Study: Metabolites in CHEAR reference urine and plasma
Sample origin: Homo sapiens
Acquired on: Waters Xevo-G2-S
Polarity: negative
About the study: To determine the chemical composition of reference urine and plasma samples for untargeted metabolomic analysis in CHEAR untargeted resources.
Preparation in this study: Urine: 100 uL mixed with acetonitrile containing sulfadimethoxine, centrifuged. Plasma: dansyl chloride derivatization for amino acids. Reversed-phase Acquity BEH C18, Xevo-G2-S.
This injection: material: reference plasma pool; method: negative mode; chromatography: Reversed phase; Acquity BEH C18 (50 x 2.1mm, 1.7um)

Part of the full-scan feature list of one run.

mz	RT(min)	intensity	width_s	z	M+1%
541.898	4.68	7.5e3	37	-	-
697.007	4.68	7.5e3	9	-	-
379.965	4.68	5.4e3	7	-	-
1186.871	4.68	3.1e3	37	-	-
1152.004	4.68	3.0e3	12	-	-
212.971	4.68	2.9e3	11	-	-
314.988	4.68	2.8e3	12	-	-
192.990	4.68	2.5e3	20	-	-
426.958	4.68	2.2e3	10	-	-
1191.935	4.68	2.1e3	20	-	-
280.986	4.68	2.1e3	9	-	-
424.957	4.68	2.0e3	14	-	-
1169.948	4.69	5.8e3	41	-	-
1031.975	4.69	5.8e3	21	-	-
1175.037	4.69	3.6e3	41	-	-
1155.994	4.69	3.5e3	13	-	-
344.894	4.69	3.4e3	12	-	-
692.995	4.69	3.4e3	14	-	-
1053.995	4.69	3.2e3	17	-	-
697.034	4.69	2.7e3	10	-	-
333.000	4.69	2.4e3	7	-	-
168.987	4.69	2.2e3	13	-	-
1175.965	4.69	2.1e3	13	-	-
1157.951	4.69	1.9e3	8	-	-
316.051	4.71	6.4e3	8	-	-
938.850	4.71	6.1e3	11	-	-
1133.942	4.71	5.4e3	8	-	-
666.373	4.71	4.3e3	4	-	-
1179.023	4.71	3.8e3	13	-	-
696.979	4.71	3.4e3	7	-	-
741.961	4.71	3.3e3	7	-	-
695.021	4.71	3.3e3	17	-	-
699.016	4.71	3.3e3	34	-	-
1005.072	4.71	3.1e3	13	-	-
713.008	4.71	2.6e3	10	-	-
183.993	4.71	2.4e3	11	-	-
356.986	4.71	2.1e3	7	-	-
540.942	4.71	2.0e3	8	-	-
759.005	4.71	1.9e3	13	-	-
134.865	4.73	4.7e3	41	-	-
712.983	4.73	4.2e3	11	-	-
351.997	4.73	4.0e3	6	-	-
299.008	4.73	3.5e3	12	-	-
1036.834	4.73	3.4e3	11	-	-
727.986	4.73	2.5e3	10	-	-
1179.059	4.73	2.3e3	17	-	-
326.988	4.73	2.2e3	4	-	-
317.044	4.73	2.0e3	9	-	-
1041.990	4.73	2.0e3	7	-	-
190.997	4.74	7.0e3	12	-	-
1186.902	4.74	4.2e3	7	-	-
541.876	4.74	2.9e3	12	-	-
352.972	4.74	2.7e3	8	-	-
372.992	4.74	2.2e3	17	-	-
316.986	4.74	2.1e3	8	-	-
906.935	4.76	1.0e4	21	-	-
1056.954	4.76	3.2e3	28	-	-
353.000	4.76	3.1e3	8	-	-
228.983	4.76	3.0e3	9	-	-
1179.000	4.76	2.0e3	12	-	-
1167.960	4.76	2.0e3	7	-	-
830.920	4.76	2.0e3	13	-	-
726.988	4.78	5.6e3	20	-	-
841.909	4.78	4.8e3	11	1	38
561.909	4.78	4.2e3	11	-	-
1135.012	4.78	3.6e3	13	-	-
939.889	4.78	3.2e3	32	-	-
268.990	4.78	3.1e3	11	-	-
202.994	4.78	2.6e3	18	-	-
242.983	4.78	2.5e3	9	-	-
390.987	4.78	2.1e3	10	-	-
213.980	4.78	2.0e3	14	-	-
346.965	4.78	1.9e3	18	-	-
938.874	4.80	1.0e4	16	-	-
1133.992	4.80	7.9e3	19	-	-
344.918	4.80	5.6e3	16	-	-
315.007	4.80	5.1e3	18	-	-
350.997	4.80	4.5e3	10	-	-
688.836	4.80	4.2e3	16	1	50
254.020	4.80	4.1e3	20	-	-
778.884	4.80	3.4e3	10	-	-
254.996	4.80	3.3e3	22	-	-
284.997	4.80	2.9e3	11	-	-
693.986	4.80	2.5e3	25	-	-
474.931	4.80	2.4e3	8	-	-
1034.885	4.80	2.2e3	10	-	-
790.021	4.80	2.2e3	8	-	-
440.993	4.80	2.2e3	5	-	-
262.992	4.80	2.1e3	8	-	-
254.978	4.80	2.1e3	12	-	-
1071.936	4.80	2.0e3	7	-	-
789.993	4.81	8.4e3	23	1	29
809.976	4.81	5.5e3	26	-	-
341.010	4.81	4.5e3	22	-	-
693.028	4.81	4.3e3	7	-	-
1151.016	4.81	3.2e3	6	-	-
306.996	4.81	2.9e3	12	-	-
558.995	4.81	2.4e3	10	-	-
793.002	4.81	2.3e3	13	-	-
593.869	4.83	1.2e4	14	-	-
